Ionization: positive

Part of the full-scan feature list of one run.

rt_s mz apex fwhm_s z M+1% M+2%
937 748.576 6.1e0 9 - - -
938 407.335 1.2e1 9 - - -
938 417.738 6.1e0 9 - - -
939 133.972 2.2e1 7 - - -
939 142.989 1.7e1 9 - - -
939 236.171 1.3e1 6 - - -
939 248.876 8.1e0 5 - - -
940 241.882 2.0e1 7 - - -
940 146.984 1.2e1 8 - - -
940 498.394 1.1e1 18 - - -
940 102.008 8.1e0 9 - - -
941 702.522 1.7e1 11 - - -
941 137.966 6.1e0 4 - - -
942 153.130 1.2e1 19 - - -
942 510.438 5.7e0 12 - - -
943 715.191 2.3e1 11 - - -
943 527.434 1.0e1 9 - - -
943 291.247 1.0e1 13 - - -
943 768.563 1.0e1 4 - - -
943 483.816 9.6e0 9 - - -
943 468.388 9.1e0 7 - - -
944 100.090 7.8e0 9 - - -
945 279.155 1.2e1 4 - - -
945 100.080 1.0e1 12 - - -
945 113.107 9.1e0 15 - - -
946 528.414 2.0e1 13 - - -
946 172.988 1.5e1 19 - - -
946 105.952 1.0e1 9 - - -
946 410.350 8.1e0 5 - - -
946 124.088 8.1e0 16 - - -
946 119.961 6.7e0 5 - - -
947 429.409 1.1e1 9 - - -
948 297.084 1.0e1 7 - - -
948 674.459 6.1e0 8 - - -
949 427.372 2.3e1 11 - - -
949 103.088 1.2e1 10 - - -
949 527.424 1.1e1 8 - - -
949 113.015 5.5e0 15 - - -
949 379.299 5.5e0 8 - - -
950 927.242 1.9e1 16 - - -
950 241.884 1.7e1 13 - - -
950 482.821 1.2e1 7 - - -
951 247.873 1.2e1 7 - - -
952 270.275 1.6e1 15 - - -
952 377.325 1.1e1 18 - - -
952 174.976 8.6e0 8 - - -
953 658.504 2.3e1 9 - - -
953 256.258 1.6e1 17 - - -
953 537.163 1.6e1 18 - - -
953 102.071 1.0e1 10 - - -
953 686.194 1.0e1 15 - - -
953 343.811 1.0e1 10 - - -
953 199.181 1.0e1 7 - - -
953 340.360 7.1e0 7 - - -
954 223.990 1.3e1 17 - - -
954 610.167 1.2e1 13 - - -
954 539.160 7.1e0 8 - - -
954 684.200 6.1e0 8 - - -
954 112.968 6.1e0 11 - - -
955 284.907 2.2e1 17 - - -
956 241.887 1.7e1 7 - - -
956 424.355 1.3e1 9 - - -
956 156.989 1.0e1 8 - - -
956 833.249 5.1e0 11 - - -
957 335.276 2.0e1 4 - - -
957 146.977 1.5e1 10 - - -
957 142.097 1.1e1 4 - - -
957 136.024 1.0e1 10 - - -
957 538.184 9.1e0 4 - - -
957 428.360 8.1e0 10 - - -
957 747.542 6.1e0 8 - - -
958 106.908 2.4e1 16 - - -
958 113.962 1.2e1 7 - - -
958 758.222 9.1e0 6 - - -
958 355.280 7.1e0 7 - - -
959 536.149 1.6e1 8 - - -
959 105.957 1.2e1 14 - - -
959 100.958 1.0e1 5 - - -
959 678.269 5.1e0 6 - - -
960 102.127 1.7e1 56 - - -
960 468.384 1.1e1 6 - - -
960 112.517 6.9e0 14 - - -
961 108.517 6.1e0 5 - - -
961 356.819 5.1e0 7 - - -
962 438.369 1.4e1 10 - - -
962 746.550 7.1e0 9 - - -
962 102.010 5.1e0 5 - - -
962 281.049 4.1e0 9 - - -
963 103.085 1.1e1 9 - - -
963 454.385 7.9e0 7 - - -
964 139.988 2.2e1 15 - - -
964 282.280 2.0e1 12 - - -
964 146.984 1.2e1 10 - - -
964 100.085 6.1e0 9 - - -
965 427.385 2.0e1 7 - - -
965 111.520 1.3e1 4 - - -
965 141.961 1.2e1 13 - - -
965 153.126 1.0e1 10 - - -
965 122.086 4.1e0 6 - - -
966 108.905 1.9e1 15 - - -
966 932.640 1.3e1 4 - - -
966 681.441 8.1e0 4 - - -
966 445.331 7.8e0 9 - - -
966 626.216 7.1e0 9 - - -
966 108.084 6.1e0 8 - - -
966 659.501 5.1e0 7 - - -
967 610.186 1.2e1 10 1 50 -
967 187.128 9.1e0 9 - - -
967 350.243 7.2e0 9 - - -
967 240.890 6.1e0 7 - - -
968 453.789 1.9e1 5 - - -
968 241.887 9.1e0 7 - - -
968 108.513 6.8e0 5 - - -
968 171.103 5.1e0 13 - - -
968 109.515 5.1e0 10 - - -
969 396.325 1.5e1 12 - - -
969 244.884 1.0e1 9 - - -
969 174.988 4.5e0 8 - - -
970 149.024 1.8e1 38 - - -
970 528.401 1.3e1 8 - - -
970 385.350 1.3e1 7 - - -
970 136.020 1.3e1 12 - - -
970 172.982 8.1e0 8 - - -
970 113.967 7.1e0 15 - - -
970 136.064 3.0e0 5 - - -
971 244.890 1.0e1 12 - - -
971 114.095 4.8e0 9 - - -
972 268.224 1.7e1 5 - - -
972 140.956 7.1e0 4 - - -
973 145.957 2.4e1 18 - - -
973 140.997 1.8e1 19 - - -
973 284.906 1.6e1 9 - - -
973 105.953 1.3e1 16 - - -
973 146.978 1.2e1 10 - - -
973 408.934 7.1e0 8 - - -
973 104.950 2.0e0 10 - - -
974 102.072 1.8e1 9 - - -
974 406.325 8.1e0 12 - - -
974 313.241 6.1e0 14 - - -
974 451.781 4.1e0 7 - - -
974 172.146 4.1e0 10 - - -
974 208.168 2.0e0 8 - - -
974 513.221 2.0e0 6 - - -
975 106.908 1.7e1 23 - - -
975 236.169 1.4e1 36 - - -
975 124.083 1.0e1 8 - - -
975 142.991 8.1e0 7 - - -
975 151.094 8.1e0 5 - - -
976 484.387 1.9e1 6 - - -
976 572.442 7.1e0 6 - - -
976 291.250 7.1e0 13 - - -
976 114.089 6.1e0 11 - - -
976 183.965 5.1e0 7 - - -
977 140.993 1.7e1 19 - - -
977 172.986 7.1e0 8 - - -
978 146.983 1.8e1 6 - - -
978 396.333 1.6e1 11 - - -
978 611.184 1.1e1 7 - - -
978 377.309 8.1e0 4 - - -
978 179.066 7.1e0 8 - - -
978 120.058 5.3e0 5 - - -
978 340.344 4.1e0 7 - - -
978 684.199 3.0e0 7 - - -
979 101.509 8.1e0 13 - - -
979 100.077 7.4e0 17 - - -
979 206.068 5.1e0 7 - - -
979 371.314 4.1e0 6 - - -
979 133.937 2.0e0 11 - - -
980 271.273 2.4e1 12 - - -
980 117.961 6.1e0 13 - - -
980 108.514 5.8e0 4 - - -
980 452.407 4.1e0 7 - - -
982 184.983 2.1e1 16 - - -
982 108.908 2.1e1 28 - - -
982 482.401 1.5e1 12 - - -
982 103.091 1.1e1 5 - - -
982 335.271 1.1e1 10 - - -
982 614.484 9.7e0 9 - - -
982 247.871 5.1e0 11 - - -
983 526.424 1.7e1 9 - - -
983 105.956 1.6e1 29 - - -
983 171.099 7.1e0 20 - - -
983 406.933 4.1e0 9 - - -
983 101.535 2.0e0 8 - - -
984 205.080 4.8e0 13 - - -
984 100.959 4.1e0 6 - - -
985 391.281 2.2e1 7 - - -
985 610.183 9.1e0 11 - - -
985 571.448 5.1e0 9 - - -
985 116.104 4.1e0 11 - - -
985 190.965 3.0e0 7 - - -
986 142.098 1.4e1 12 - - -
987 146.978 2.1e1 8 - - -
987 138.976 8.1e0 7 - - -
987 408.921 4.1e0 13 - - -
987 109.511 3.0e0 6 - - -
987 122.055 2.0e0 8 - - -
988 136.022 1.3e1 12 - - -
989 171.148 2.2e1 44 - - -
989 536.167 1.0e1 6 - - -
989 124.084 9.1e0 10 - - -
989 102.501 2.0e0 7 - - -
990 142.095 1.6e1 16 - - -
990 199.177 1.0e1 8 - - -
991 240.889 4.1e0 8 - - -
993 146.983 1.7e1 13 - - -
993 700.567 6.1e0 9 - - -
994 184.986 9.1e0 12 - - -
994 117.064 4.1e0 8 - - -
996 101.507 4.1e0 6 - - -
998 115.963 9.1e0 7 - - -
999 186.979 4.1e0 8 - - -
1000 106.907 1.6e1 13 - - -
1000 528.433 3.0e0 10 - - -
1003 149.019 1.6e1 7 - - -
1003 153.126 3.0e0 7 - - -
1005 243.883 1.0e1 4 - - -
1005 335.272 5.1e0 9 - - -
1006 188.957 5.1e0 7 - - -
1007 142.100 1.3e1 9 - - -
1008 136.018 9.1e0 7 - - -
1008 145.993 3.0e0 8 - - -
1008 207.157 3.0e0 9 - - -
1010 526.416 5.1e0 6 - - -
1011 100.013 5.1e0 12 - - -
1011 171.103 3.0e0 7 - - -
1012 149.934 2.4e1 11 - - -
1012 243.887 7.1e0 11 - - -
1013 171.150 9.2e0 6 - - -
1013 103.131 4.1e0 9 - - -
1013 101.503 3.0e0 13 - - -
1014 147.935 2.3e1 18 - - -
1014 170.093 1.4e1 9 - - -
1015 105.952 9.5e0 8 - - -
1018 236.965 6.1e0 8 - - -
1019 102.127 1.8e1 36 - - -
1020 101.011 4.1e0 7 - - -
1022 184.992 5.1e0 6 - - -
1023 227.181 2.1e1 4 - - -
1023 142.099 1.3e1 10 - - -
1023 145.956 5.9e0 4 - - -
1024 100.957 4.1e0 10 - - -
1024 140.143 3.0e0 4 - - -
1025 108.907 1.1e1 8 - - -
1025 100.078 5.1e0 8 - - -
1025 115.082 3.0e0 9 - - -
1026 103.089 1.1e1 6 - - -
1026 143.956 9.7e0 7 - - -
1026 184.987 8.1e0 7 - - -
1026 440.363 6.1e0 9 - - -
1026 112.013 4.1e0 8 - - -
1026 113.102 3.7e0 4 - - -
1026 251.173 3.0e0 7 - - -
1027 100.510 1.2e1 14 - - -
1027 234.966 1.2e1 10 - - -
1027 188.958 4.1e0 9 - - -
1027 120.061 3.0e0 10 - - -
1028 111.018 1.0e1 10 - - -
1029 106.908 9.8e0 10 - - -
1029 142.096 9.1e0 6 - - -
1030 170.096 1.4e1 8 - - -
1030 171.149 1.0e1 35 - - -
1030 114.093 4.1e0 8 - - -
1031 391.286 8.1e0 8 - - -
1034 234.966 1.2e1 12 - - -
1034 184.982 7.1e0 9 - - -
1037 105.956 1.5e1 17 - - -
1037 103.130 2.0e0 8 - - -
1039 245.875 3.0e0 4 - - -
1039 438.376 3.0e0 8 - - -
1040 236.962 1.3e1 12 - - -
1040 536.157 6.1e0 5 - - -
1040 108.084 4.1e0 13 - - -
1041 106.907 8.1e0 11 - - -
1041 124.086 4.1e0 8 - - -
1044 228.187 5.1e0 4 - - -
1046 146.980 1.7e1 22 - - -
1046 100.508 7.1e0 11 - - -
1047 236.965 1.6e1 9 - - -
1049 142.097 8.1e0 16 - - -
1049 100.510 4.1e0 7 - - -
1049 115.084 3.0e0 15 - - -
1050 106.910 1.0e1 18 - - -
1051 145.955 3.0e0 9 - - -
1053 143.959 5.7e0 6 - - -
1055 103.085 9.1e0 9 - - -
1055 482.824 7.1e0 7 - - -
1056 130.160 7.1e0 8 - - -
1057 108.080 1.7e1 4 - - -
1057 112.087 7.1e0 6 - - -
1058 124.088 1.1e1 10 - - -
1059 120.055 1.2e1 8 - - -
1059 228.187 3.0e0 6 - - -
1060 684.201 1.8e1 9 - - -
1060 120.059 1.1e1 10 - - -
1060 108.904 1.0e1 11 - - -
1060 114.092 7.1e0 7 - - -
1060 273.160 4.1e0 10 - - -
1061 685.197 2.0e1 5 - - -
1061 760.214 8.1e0 8 - - -
1063 801.152 1.3e1 4 - - -
1063 456.834 9.9e0 6 - - -
1063 531.382 7.1e0 8 - - -
1064 357.260 2.5e1 9 - - -
1064 698.225 2.2e1 6 - - -
1064 313.234 2.2e1 10 - - -
1064 498.896 1.9e1 8 - - -
1064 338.348 1.6e1 7 - - -
1067 682.795 7.1e0 7 - - -
1072 122.965 1.8e1 7 - - -
1072 391.281 1.7e1 8 - - -
1074 217.861 2.4e1 12 - - -
1074 102.950 1.7e1 5 - - -
1075 595.633 2.0e1 5 - - -
1076 243.889 2.5e1 6 - - -
1077 361.796 2.2e1 11 - - -
1077 369.785 1.7e1 6 - - -
1079 759.517 1.7e1 8 - - -
1080 784.499 2.4e1 11 - - -
1080 775.497 1.6e1 11 - - -
1081 421.777 2.5e1 6 - - -
1081 708.554 2.1e1 10 - - -
1081 783.481 1.9e1 8 - - -
1081 809.468 1.8e1 8 - - -
1082 685.551 2.3e1 6 - - -
1082 291.814 2.2e1 10 - - -
1082 609.624 2.0e1 9 - - -
1082 786.489 1.9e1 7 - - -
1082 747.514 1.8e1 8 - - -
1084 833.457 2.1e1 10 - - -
1084 550.652 2.0e1 13 - - -
1084 740.502 1.9e1 9 - - -
1085 294.876 2.3e1 11 - - -
1085 184.922 2.3e1 9 - - -
1085 668.571 2.2e1 12 - - -
1085 856.433 2.1e1 11 - - -
1085 135.968 2.0e1 7 - - -
1085 545.657 1.7e1 12 - - -
1085 661.577 1.6e1 8 - - -
1086 757.505 2.4e1 13 - - -
1086 513.684 2.1e1 8 - - -
1086 512.670 2.0e1 7 - - -
1086 612.617 1.4e1 7 - - -
1087 131.975 2.1e1 10 - - -
1087 715.520 1.4e1 5 - - -
1088 377.841 2.0e1 11 - - -
1088 779.485 1.7e1 5 - - -
1088 666.578 1.6e1 6 - - -
1089 388.840 1.8e1 10 - - -
1090 265.871 1.5e1 6 - - -
1091 347.898 1.5e1 10 - - -
1092 552.635 1.5e1 5 - - -
1093 662.559 1.5e1 4 - - -
1093 387.836 9.1e0 5 - - -
1094 605.626 1.3e1 9 - - -
1095 409.752 1.7e1 7 - - -
1096 223.994 1.2e1 13 - - -
1097 267.895 2.1e1 11 - - -
1097 341.812 1.8e1 15 - - -
1097 339.805 1.7e1 5 - - -
1097 377.850 1.6e1 7 - - -
1097 388.897 1.4e1 11 - - -
1099 521.664 1.6e1 7 - - -
1099 147.954 1.6e1 10 - - -
1099 411.749 1.5e1 11 - - -
1099 343.893 1.1e1 6 - - -
1099 135.945 9.8e0 8 - - -
1100 489.739 1.3e1 8 - - -
1100 464.730 1.1e1 11 - - -
1100 497.716 9.1e0 12 - - -
1102 155.963 1.2e1 8 - - -
1102 131.970 1.1e1 11 - - -
1103 343.813 1.5e1 10 - - -
1103 333.808 1.4e1 7 - - -
1103 116.973 9.1e0 15 - - -
1103 413.744 8.1e0 6 - - -
1104 108.961 2.1e1 14 - - -
1104 161.967 1.7e1 12 - - -
1104 178.988 1.4e1 19 - - -
1104 255.853 1.3e1 12 - - -
1104 223.989 1.2e1 12 - - -
1104 124.953 1.1e1 12 - - -
1104 195.914 1.1e1 11 - - -
1104 146.934 1.0e1 10 - - -
1105 133.973 8.1e0 11 - - -
1105 660.566 7.1e0 5 - - -
1106 381.843 2.2e1 11 - - -
1106 342.815 1.4e1 16 - - -
1106 538.641 8.1e0 11 - - -
1106 424.748 7.1e0 6 - - -
1107 248.863 1.0e1 9 - - -
1109 410.780 2.3e1 7 - - -
1109 116.949 7.1e0 12 - - -
1109 183.963 7.1e0 13 - - -
1110 126.970 1.3e1 8 - - -
1110 288.827 1.0e1 7 - - -
1110 665.579 6.1e0 9 - - -
1111 262.861 1.6e1 11 - - -
1111 109.967 1.0e1 12 - - -
1112 281.050 2.1e1 16 - - -
